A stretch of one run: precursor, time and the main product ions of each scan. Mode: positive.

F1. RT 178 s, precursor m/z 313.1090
109.084:229 135.043:215 147.105:198 180.053:207 187.969:251 200.045:228 201.897:301 221.210:276 237.043:318 243.147:184 249.060:248 265.004:264 269.117:259 269.843:243 279.023:302 286.925:220 295.147:999 297.282:284

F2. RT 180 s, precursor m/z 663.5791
495.204:205 496.268:174 548.807:42 551.292:999 552.286:534 553.223:66 561.991:51 573.084:48 600.019:42 607.299:705 608.302:337 608.845:55 615.843:45 617.755:45 618.566:53 625.408:49 644.458:42 645.867:74

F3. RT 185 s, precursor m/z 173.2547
109.084:579 115.053:630 126.955:77 131.010:493 141.002:81 148.964:380 153.134:999 154.911:768 156.954:64

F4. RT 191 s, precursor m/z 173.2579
107.078:85 109.105:41 131.022:531 133.084:117 137.114:189 140.897:161 141.159:90 148.959:999 153.029:653 154.863:185

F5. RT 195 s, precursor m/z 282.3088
111.083:52 114.132:78 135.095:108 149.110:102 151.173:79 156.159:71 163.134:164 177.100:98 191.217:53 226.052:293 237.114:79 245.106:55 247.210:999 248.226:130 263.169:104 264.285:54 265.212:619 266.207:139

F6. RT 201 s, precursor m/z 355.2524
137.077:73 175.054:157 191.049:67 201.097:140 205.091:238 213.080:107 217.067:172 219.093:101 229.072:406 230.058:85 231.106:160 247.040:563 259.066:365 277.079:479 278.036:75 295.081:231 337.081:999 338.078:136

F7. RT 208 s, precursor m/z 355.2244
171.120:76 175.026:238 191.017:114 201.110:244 203.087:80 205.063:239 217.064:238 219.021:112 229.047:506 230.063:82 231.083:233 241.058:88 247.029:645 259.070:508 277.061:652 295.071:350 337.069:999 338.055:174

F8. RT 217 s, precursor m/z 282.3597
109.148:145 121.109:140 135.078:137 136.166:79 142.092:100 147.122:207 149.180:144 163.173:158 177.095:165 205.171:74 226.062:435 237.032:78 245.126:191 247.225:999 248.234:152 263.079:90 265.298:819 266.252:103

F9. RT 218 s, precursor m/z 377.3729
195.031:605 222.991:280 231.834:624 251.146:982 252.163:444 253.251:322 262.803:417 322.111:999 329.920:396 333.077:278 338.058:309 347.797:615 348.932:325 355.431:356 358.166:389 359.234:759 360.178:296 361.330:907

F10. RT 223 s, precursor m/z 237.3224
107.990:34 118.057:999 149.985:71 176.983:57 191.129:49 195.051:237 201.128:33 219.143:129

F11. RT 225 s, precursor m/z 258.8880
103.050:118 121.990:112 135.116:88 173.160:68 173.988:999 195.061:613 198.021:211 201.115:105 215.999:126 223.071:269 230.082:77 231.045:165 235.996:62 239.134:469 239.987:117 241.092:664 248.962:103 257.240:131

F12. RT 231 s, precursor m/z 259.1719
117.030:109 130.020:92 166.959:172 173.978:999 195.054:102 199.115:72 207.078:94 215.951:136 219.210:86 222.835:108 233.803:132 235.812:165 239.039:211 239.905:120 240.103:85 240.270:68 241.033:184 242.118:73

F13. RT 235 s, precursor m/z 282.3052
109.147:125 111.103:116 121.120:145 135.115:178 137.129:82 149.168:136 163.131:90 165.130:91 177.171:92 191.067:174 225.999:172 247.186:999 248.185:99 253.057:121 263.056:97 263.233:108 264.065:110 265.208:950

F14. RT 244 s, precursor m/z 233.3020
114.129:107 131.037:103 144.103:155 145.106:152 161.074:151 171.024:84 175.092:225 177.037:135 187.140:374 189.147:112 191.035:999 203.113:191 204.141:166 205.144:86 208.898:88 213.110:249 214.118:119 215.020:908

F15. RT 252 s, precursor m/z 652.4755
227.119:62 244.109:875 245.077:125 409.199:80 440.218:999 441.172:222

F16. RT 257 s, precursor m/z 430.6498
207.155:192 234.137:166 267.141:458 314.272:162 315.106:286 316.173:217 367.110:164 384.980:341 386.084:164 398.269:701 402.167:185 411.278:256 412.227:873 412.455:236 412.845:156 413.227:389 414.011:370 415.233:999

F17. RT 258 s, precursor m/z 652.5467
244.112:579 245.081:165 269.078:88 407.149:110 409.314:80 440.222:999 441.229:158 506.290:56 588.066:53 605.857:70 616.689:55 617.716:65 632.853:108 634.046:156 634.989:60 635.217:53 636.119:91 641.554:84

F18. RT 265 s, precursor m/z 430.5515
267.259:120 268.148:122 287.190:92 310.113:108 368.153:87 371.041:158 372.116:108 382.924:148 386.203:148 386.454:152 395.072:999 396.048:232 411.014:121 411.981:125 412.237:239 413.271:401 414.141:117 415.148:259

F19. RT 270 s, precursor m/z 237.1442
108.013:37 118.053:999 149.967:67 159.040:207 177.037:76 177.987:31 195.034:199 217.129:101 218.928:31 219.110:44

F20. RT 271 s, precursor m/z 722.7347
396.296:47 414.308:395 415.343:110 576.354:999 577.348:371 578.306:57 704.407:55

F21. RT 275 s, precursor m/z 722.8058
382.324:43 396.346:64 414.308:344 415.354:118 576.312:999 577.318:450 578.309:58 659.985:42 660.756:31 705.506:30 706.923:33 720.343:50

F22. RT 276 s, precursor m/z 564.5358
322.179:185 435.364:488 453.226:31 519.042:46 519.850:36 521.727:41 537.648:50 545.898:48 546.224:55 547.266:501 548.374:999 553.710:36

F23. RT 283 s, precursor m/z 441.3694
236.137:391 237.122:160 262.106:395 291.141:159 299.095:323 307.127:829 308.087:192 317.085:244 333.138:187 335.106:205 375.160:165 395.190:127 411.121:223 413.217:806 414.214:346 423.154:999 424.171:297 425.192:176

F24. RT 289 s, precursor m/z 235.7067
101.073:173 121.029:108 135.036:100 135.835:92 139.084:107 147.007:75 159.056:215 174.076:105 175.015:82 177.080:784 188.059:109 189.085:173 191.071:999 198.074:211 199.131:193 205.091:135 216.081:958 217.150:748

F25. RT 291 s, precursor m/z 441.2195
183.108:197 229.081:146 307.170:684 324.176:567 325.183:247 335.100:306 340.240:178 382.102:259 394.113:226 395.104:171 405.207:201 406.122:245 413.142:213 421.156:206 421.936:144 423.191:999 424.178:382 425.152:564

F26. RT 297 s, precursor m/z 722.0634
412.298:129 413.297:47 414.334:135 415.324:58 574.382:227 575.312:171 576.317:384 577.289:138 704.398:999 705.379:408 706.425:125 720.368:484

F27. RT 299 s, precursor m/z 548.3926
198.048:64 274.069:85 276.061:102 292.082:212 293.087:37 310.079:275 311.052:53 328.090:97 417.175:48 418.200:106 435.142:37 436.172:53 512.214:124 513.235:48 528.273:75 529.239:42 530.197:999 531.161:311

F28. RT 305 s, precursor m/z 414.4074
229.106:34 259.040:37 319.081:72 337.068:196 338.010:35 355.053:64 379.105:999 380.089:207

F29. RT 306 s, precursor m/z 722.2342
414.309:55 558.351:40 574.365:114 575.334:48 576.336:174 577.324:44 702.428:50 704.401:999 705.369:427 706.357:161 720.357:240

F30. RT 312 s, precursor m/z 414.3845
157.051:45 189.046:52 229.087:56 247.151:73 259.054:34 289.029:38 319.144:105 337.084:269 343.276:108 360.061:89 379.086:999 380.051:194 396.362:201 397.097:112 397.265:40 398.016:44 398.326:60 399.161:71

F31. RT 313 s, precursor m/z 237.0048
107.999:33 118.079:999 150.000:57 161.082:39 177.004:85 177.880:31 195.034:214 217.160:105 219.048:41

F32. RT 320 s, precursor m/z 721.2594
380.292:44 394.295:90 396.155:33 412.316:443 413.329:115 414.322:246 415.292:50 574.300:999 575.349:367 576.316:648 577.372:249 704.415:366 705.435:223

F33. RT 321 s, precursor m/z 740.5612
414.359:71 430.271:44 432.306:383 433.343:103 592.381:31 593.285:32 594.350:999 595.313:346 596.296:70 720.360:215 721.382:102 722.342:49 738.397:135

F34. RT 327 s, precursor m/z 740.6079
414.355:59 432.318:304 433.382:72 594.341:999 595.323:356 596.304:46 720.415:211 721.380:80 738.407:75

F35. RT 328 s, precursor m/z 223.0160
111.066:85 119.077:111 123.118:320 133.149:210 147.040:85 149.111:336 153.141:78 161.120:252 163.142:999 164.145:119 165.059:160 175.066:111 177.040:79 178.198:93 202.227:80 203.128:435 204.253:83 205.211:341

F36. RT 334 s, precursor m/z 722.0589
378.345:100 380.264:37 396.264:88 412.284:279 413.290:154 414.299:315 415.313:103 574.338:461 575.334:290 576.331:999 577.287:291 578.334:79 704.393:341 705.406:138 706.350:43 720.380:998

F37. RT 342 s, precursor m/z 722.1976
378.304:50 380.301:46 396.301:112 398.345:79 412.296:112 413.275:33 414.341:492 415.294:103 574.331:173 575.377:105 576.340:999 577.311:290 578.332:149 704.394:174 705.354:82 720.381:472

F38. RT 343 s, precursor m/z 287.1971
125.140:61 137.114:64 184.147:62 193.084:61 227.137:58 228.930:57 240.065:56 248.970:94 257.055:73 258.995:999 260.014:88 261.116:76 264.258:118 267.059:190 267.702:71 268.235:149 269.095:139 270.037:61

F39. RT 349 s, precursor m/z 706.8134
380.360:48 398.335:339 399.310:70 560.356:999 561.305:309 562.354:76

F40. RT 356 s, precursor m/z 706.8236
380.298:46 398.326:440 399.323:135 560.341:999 561.345:464 562.338:108

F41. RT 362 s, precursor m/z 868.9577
380.350:64 398.336:631 399.312:149 560.381:50 706.433:999 707.427:385 708.403:101 722.443:903 723.416:387 724.398:122

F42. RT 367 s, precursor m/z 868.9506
366.302:36 380.220:66 398.319:518 399.333:107 560.363:90 706.383:999 707.370:346 708.380:85 722.359:995 723.396:422 724.412:127 724.661:56

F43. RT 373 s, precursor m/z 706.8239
380.308:37 381.289:38 398.317:309 399.326:62 560.360:999 561.340:405 562.355:66

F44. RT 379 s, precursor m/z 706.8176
380.274:76 398.299:301 399.278:76 560.335:999 561.351:412 562.360:54

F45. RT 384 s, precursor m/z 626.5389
298.151:124 310.165:69 311.198:56 381.192:268 382.227:103 383.272:255 399.246:114 400.168:83 449.273:62 467.199:55 494.281:424 495.301:83 512.262:172 513.282:133 590.338:74 608.354:999 609.349:314 610.346:57

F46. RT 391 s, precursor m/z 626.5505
298.168:32 381.165:46 383.274:49 494.295:101 513.278:36 589.324:77 590.347:52 607.284:999 608.345:502 609.265:124

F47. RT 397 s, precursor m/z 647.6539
500.364:79 557.343:219 558.334:103 575.300:43 583.389:39 585.290:165 586.305:74 601.344:156 602.405:69 603.299:999 604.278:343 605.318:85 611.268:102 619.358:135 620.385:55 629.297:779 630.262:319 631.228:42

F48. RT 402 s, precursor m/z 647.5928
472.292:45 500.355:67 501.281:34 557.279:181 558.291:75 575.323:88 585.265:144 601.339:107 602.390:60 603.295:999 604.279:339 605.276:58 611.331:80 619.340:137 620.309:51 629.296:705 630.278:191 631.258:36

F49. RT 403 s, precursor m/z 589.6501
181.160:129 209.099:181 268.129:110 294.163:60 322.147:999 323.153:205 365.274:34 381.209:220 382.203:46 393.194:754 394.184:85 476.264:42 571.276:30

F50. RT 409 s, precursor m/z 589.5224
181.118:103 209.085:220 268.165:111 294.148:50 322.159:999 323.125:130 381.183:160 393.211:678 394.162:104 476.248:58 541.999:47

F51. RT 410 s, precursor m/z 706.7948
380.276:53 398.325:315 399.324:95 560.338:999 561.317:409 562.439:51

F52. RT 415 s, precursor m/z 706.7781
380.298:31 398.368:299 399.360:91 560.360:999 561.311:306 562.342:70

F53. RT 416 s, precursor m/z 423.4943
139.142:38 195.116:38 263.199:79 271.112:37 281.159:48 285.143:63 321.124:52 339.239:39 347.201:40 365.227:119 366.188:43 369.233:42 387.265:226 388.318:67 395.224:91 405.262:999 406.302:150 407.198:63

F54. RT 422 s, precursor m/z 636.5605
401.297:155 402.346:44 419.306:77 460.345:376 461.386:140 478.381:391 479.385:100 538.370:674 539.336:221 540.376:65 556.347:999 557.351:319 558.334:152 617.392:32

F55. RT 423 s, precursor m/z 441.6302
195.165:55 274.140:49 307.157:59 311.126:61 315.220:47 317.141:48 349.227:56 377.319:46 387.307:111 388.314:59 404.281:104 405.250:356 406.245:86 415.131:46 422.255:256 423.238:999 424.258:311 425.227:193

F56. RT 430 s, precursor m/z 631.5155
387.190:54 405.330:77 433.243:64 490.279:351 491.257:126 500.319:259 501.284:90 518.216:73 532.292:116 585.321:419 586.331:143 587.302:55 603.353:999 604.332:395 605.319:98 613.271:374 614.226:113 615.246:54

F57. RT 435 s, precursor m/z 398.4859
119.133:123 142.064:122 147.185:182 157.135:595 158.123:131 159.116:250 171.117:133 183.076:108 185.092:98 197.082:180 225.082:108 253.148:334 260.148:121 327.265:403 380.271:112 382.255:352 383.272:278 396.285:999

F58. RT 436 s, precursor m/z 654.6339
281.222:63 326.121:166 329.230:80 394.207:105 409.256:169 411.326:173 428.323:119 439.264:107 496.336:59 522.340:371 523.326:86 540.366:67 541.340:93 618.356:59 635.333:228 636.393:999 637.353:492 638.349:137

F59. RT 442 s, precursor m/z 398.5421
133.067:371 145.099:279 147.159:286 157.094:627 158.037:214 159.131:269 175.152:339 197.026:377 253.071:833 254.196:228 287.147:200 308.365:295 321.116:315 327.366:999 339.110:200 365.191:221 369.250:269 382.234:539

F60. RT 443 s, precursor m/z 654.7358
199.149:54 281.220:87 310.180:59 326.193:204 329.198:97 409.239:200 410.293:83 411.324:217 427.277:58 428.282:91 439.279:127 522.296:186 523.323:106 540.334:97 541.319:88 636.354:999 637.333:310 638.340:74

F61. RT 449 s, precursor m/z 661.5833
463.316:60 481.300:120 495.288:57 571.345:185 572.369:59 585.233:64 589.294:117 599.235:110 615.305:152 617.306:999 618.276:225 629.329:62 633.277:103 634.389:63 642.230:114 643.282:631 644.332:295 645.253:91

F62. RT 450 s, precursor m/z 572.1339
265.199:89 435.329:469 436.324:119 493.264:90 494.310:999 495.305:315 510.313:140 512.324:297 513.278:97 534.993:119 538.961:559 539.975:263 541.047:177 542.994:92 552.996:345 553.964:140 555.021:139 555.939:112

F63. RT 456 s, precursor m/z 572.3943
433.290:127 487.044:196 494.304:441 495.282:158 496.377:143 511.140:159 513.288:189 534.993:364 535.974:137 539.001:999 539.978:477 540.972:521 542.061:207 544.986:245 553.016:680 553.932:265 555.064:391 555.975:349

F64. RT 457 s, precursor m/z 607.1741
322.135:61 393.211:97 394.252:43 409.264:36 421.288:49 425.313:36 506.307:195 507.254:71 520.203:64 534.297:178 535.263:49 577.394:30 588.223:33 589.277:999 590.285:208

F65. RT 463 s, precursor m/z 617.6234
181.128:50 209.096:235 296.137:99 322.174:943 323.116:121 323.266:39 392.857:42 393.211:326 394.277:36 409.245:137 421.247:999 422.212:118 570.990:49

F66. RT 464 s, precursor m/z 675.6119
415.385:38 528.293:49 544.314:56 585.317:192 586.334:96 603.296:107 613.326:193 614.361:35 629.393:170 631.324:999 632.325:407 633.273:69 639.297:104 647.357:161 648.281:42 657.346:721 658.323:336 659.301:61

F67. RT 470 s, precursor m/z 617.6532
181.149:65 209.129:174 294.108:64 296.156:56 322.120:934 323.162:159 392.240:46 393.224:339 394.272:42 409.225:118 420.709:59 421.195:999 422.201:132 437.301:155 438.290:47 506.263:83 534.282:109 599.986:41

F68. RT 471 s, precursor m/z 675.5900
528.364:63 534.317:61 585.337:269 586.356:102 603.318:90 611.342:44 613.345:174 629.382:177 630.364:60 631.289:999 632.315:359 633.370:93 639.248:69 647.348:174 648.324:53 657.324:719 658.316:357 659.385:68

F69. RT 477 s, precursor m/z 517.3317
177.115:236 195.089:999 196.090:121 321.149:413 323.173:235 372.010:150 377.193:109 391.163:112 401.351:123 419.339:473 439.347:177 481.237:295 482.240:111 485.376:240 497.292:238 498.318:251 499.254:955 500.255:388

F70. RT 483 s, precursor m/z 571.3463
511.037:327 512.055:130 513.007:33 539.045:193 540.041:92 541.014:91 556.022:999 556.964:357 557.984:78

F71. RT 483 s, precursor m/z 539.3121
455.057:34 465.028:46 483.063:167 484.032:77 492.989:206 494.079:76 494.996:88 497.009:38 509.076:33 511.020:999 511.996:366 512.967:67 520.934:59

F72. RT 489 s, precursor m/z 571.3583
510.995:289 512.015:155 512.962:36 539.008:175 539.974:56 541.024:76 542.006:36 555.975:999 556.969:335 557.988:78

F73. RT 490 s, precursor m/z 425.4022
247.141:95 265.151:102 267.209:91 271.163:111 285.176:395 295.175:180 309.160:341 310.183:93 313.226:153 323.197:103 351.166:99 367.255:92 371.257:121 389.283:431 390.231:179 407.249:999 408.230:346 409.331:155

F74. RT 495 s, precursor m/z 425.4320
259.130:114 261.120:91 271.148:92 275.112:86 283.152:137 285.182:391 299.137:143 309.193:274 311.167:115 313.198:140 323.252:123 339.236:94 389.285:534 390.291:128 406.230:145 407.272:999 408.243:264 409.279:158

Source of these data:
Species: Fungi
Instrument: amaZon X
Preparation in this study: Crude extracts of fungal strains in pure culture analysed by UPLC-ESI-MS/MS on an amaZon X ion trap.
Run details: method: UPLC-ESI-MS/MS, amaZon X; material: crude extract of pure fungal culture; setting: root endosphere isolate
Study: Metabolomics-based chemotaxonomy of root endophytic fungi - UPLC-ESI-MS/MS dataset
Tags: Endophytes, Fungi
